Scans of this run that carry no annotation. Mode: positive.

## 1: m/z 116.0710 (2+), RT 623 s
- s, 50-100%: 70.0659
- m, 15-50%: 116.0710
- w, 0-15%: 98.0608; 72.0452

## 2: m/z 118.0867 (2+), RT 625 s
- s, 50-100%: 87.0447; 72.0816
- m, 15-50%: 118.0865; 100.0762
- w, 0-15%: 82.0659; 69.0342; 55.0551

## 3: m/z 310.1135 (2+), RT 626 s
- s, 50-100%: 274.0923
- m, 15-50%: 292.1028; 197.0446; 167.0340; 121.0287
- w, 0-15%: 310.1108; 256.0818; 232.0814; 179.0343; 60.0453

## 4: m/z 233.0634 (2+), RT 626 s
- s, 50-100%: 233.0632
- w, 0-15%: 215.1032; 198.0764; 187.1081; 173.0920; 132.0654; 118.0866; 107.8715; 88.0398; 72.0816

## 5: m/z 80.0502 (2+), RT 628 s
- s, 50-100%: 80.0502
- w, 0-15%: 53.0396

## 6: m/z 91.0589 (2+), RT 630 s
- s, 50-100%: 91.0590
- w, 0-15%: 96.2158; 79.3542; 76.0341; 72.9338; 72.9003; 69.9653; 67.3718; 58.9303; 54.1217

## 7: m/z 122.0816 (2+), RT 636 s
- s, 50-100%: 122.0814; 104.0712; 56.0504
- m, 15-50%: 112.0397; 75.0765; 57.0345
- w, 0-15%: 93.7878; 81.6558; 78.2522; 78.1152

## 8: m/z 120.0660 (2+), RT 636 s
- s, 50-100%: 74.0608
- m, 15-50%: 56.0504
- w, 0-15%: 120.0657; 102.0554; 86.3599; 86.1717; 86.1530; 82.3839; 78.8297

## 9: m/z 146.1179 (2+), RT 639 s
- s, 50-100%: 146.1176
- m, 15-50%: 128.0708; 100.0762; 87.0448; 82.0658; 60.0817
- w, 0-15%: 107.8775; 78.9028; 78.8236; 55.0552

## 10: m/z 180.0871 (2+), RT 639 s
- s, 50-100%: 162.0759; 85.0292
- m, 15-50%: 180.0864; 145.0500; 144.0661; 127.0390; 97.0293; 69.0344; 60.0454; 56.9659

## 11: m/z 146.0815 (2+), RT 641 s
- s, 50-100%: 146.0813; 82.0658
- m, 15-50%: 128.0709; 100.0762; 87.0446; 60.0817; 55.0551
- w, 0-15%: 86.3593; 75.5283; 58.0660

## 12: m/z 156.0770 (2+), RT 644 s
- s, 50-100%: 110.0717
- m, 15-50%: 156.0769
- w, 0-15%: 95.0609; 93.0453; 83.0611; 82.0532; 56.0503

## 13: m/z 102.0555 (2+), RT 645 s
- s, 50-100%: 56.0504
- m, 15-50%: 102.0556
- w, 0-15%: 84.0451

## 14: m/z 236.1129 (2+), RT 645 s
- s, 50-100%: 218.1025; 86.0971
- m, 15-50%: 236.1133; 200.0920; 87.1004
- w, 0-15%: 182.0813; 98.0606; 97.0289; 87.0447; 86.0609

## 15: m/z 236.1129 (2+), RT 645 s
- s, 50-100%: 218.1026; 86.0971
- m, 15-50%: 236.1134; 200.0919; 87.1004
- w, 0-15%: 182.0812; 98.0606; 87.0448; 86.0607; 69.0344

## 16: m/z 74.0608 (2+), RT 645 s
- s, 50-100%: 74.0608; 56.0504
- m, 15-50%: 57.0343
- w, 0-15%: 78.7945; 72.4372; 72.3657; 72.3451; 69.4453; 69.4074; 58.9313

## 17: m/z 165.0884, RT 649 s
- s, 50-100%: 118.0795
- m, 15-50%: 165.0881; 89.0685
- w, 0-15%: 102.0716; 100.0561; 88.0608; 73.0606; 60.0574

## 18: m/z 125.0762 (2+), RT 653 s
- s, 50-100%: 78.0679; 60.0575
- m, 15-50%: 107.0659
- w, 0-15%: 125.0769; 89.0556

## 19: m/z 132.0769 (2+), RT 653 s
- s, 50-100%: 132.0771; 90.0556; 86.0607
- m, 15-50%: 86.0971; 68.0503
- w, 0-15%: 114.0555; 87.0560; 85.0289; 72.0453; 69.0707

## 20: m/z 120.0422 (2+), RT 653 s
- s, 50-100%: 74.0608; 56.0504
- m, 15-50%: 102.0555
- w, 0-15%: 84.0451; 57.0344

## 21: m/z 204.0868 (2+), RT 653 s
- s, 50-100%: 186.0760; 168.0657; 140.0706; 86.0607
- m, 15-50%: 204.0854; 144.0658; 98.0606; 87.0448; 84.0451
- w, 0-15%: 158.0811

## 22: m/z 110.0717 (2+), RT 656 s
- s, 50-100%: 110.0717; 83.0611
- m, 15-50%: 93.0453
- w, 0-15%: 82.0533; 81.0454; 66.0347; 56.0504

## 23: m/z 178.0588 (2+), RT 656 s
- s, 50-100%: 178.0587
- w, 0-15%: 160.0607; 133.0375; 132.0658; 114.0551; 85.8914; 82.1186; 82.1137; 78.5843; 77.9371

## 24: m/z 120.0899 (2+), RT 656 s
- s, 50-100%: 74.0608; 56.0504
- m, 15-50%: 102.0555
- w, 0-15%: 84.0451; 57.0343

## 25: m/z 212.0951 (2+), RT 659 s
- s, 50-100%: 212.0953
- w, 0-15%: 195.0763; 168.0694; 123.0113; 90.0921; 88.0762; 72.0816; 59.0501; 58.0660

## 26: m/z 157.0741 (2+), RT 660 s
- s, 50-100%: 111.0754
- m, 15-50%: 110.0717
- w, 0-15%: 96.0643; 94.0486; 93.0453; 84.0643; 84.0584; 83.0612; 83.0566

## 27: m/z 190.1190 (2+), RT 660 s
- s, 50-100%: 173.0922; 84.0814; 70.0659
- m, 15-50%: 190.1187; 172.0606; 130.0864; 129.1023; 127.0868; 113.0714
- w, 0-15%: 147.1131

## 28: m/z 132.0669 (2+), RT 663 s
- s, 50-100%: 90.0556
- w, 0-15%: 114.0666; 87.0560; 86.0607

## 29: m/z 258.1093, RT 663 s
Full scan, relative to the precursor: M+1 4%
- s, 50-100%: 258.1102; 104.1075
- w, 0-15%: 184.0734; 169.0611; 125.0000; 98.9847; 86.0971; 71.0738; 60.0816

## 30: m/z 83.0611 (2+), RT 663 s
- s, 50-100%: 83.0610
- w, 0-15%: 85.5800; 85.5510; 78.4410; 78.3786; 74.8828; 71.9694; 69.1180; 58.9318; 56.0507

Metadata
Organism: Homo sapiens
MS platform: Thermo Q Exactive HF hybrid Orbitrap
Preparation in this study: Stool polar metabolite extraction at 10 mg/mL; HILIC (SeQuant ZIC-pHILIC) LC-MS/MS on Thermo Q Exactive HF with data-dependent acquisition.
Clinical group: peanut allergic
Material: feces
Sample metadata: chromatography: HILIC; SeQuant ZIC-pHILIC (150 x 2.1 mm,5um); allergic infant: Allergic 8 yrs
Title: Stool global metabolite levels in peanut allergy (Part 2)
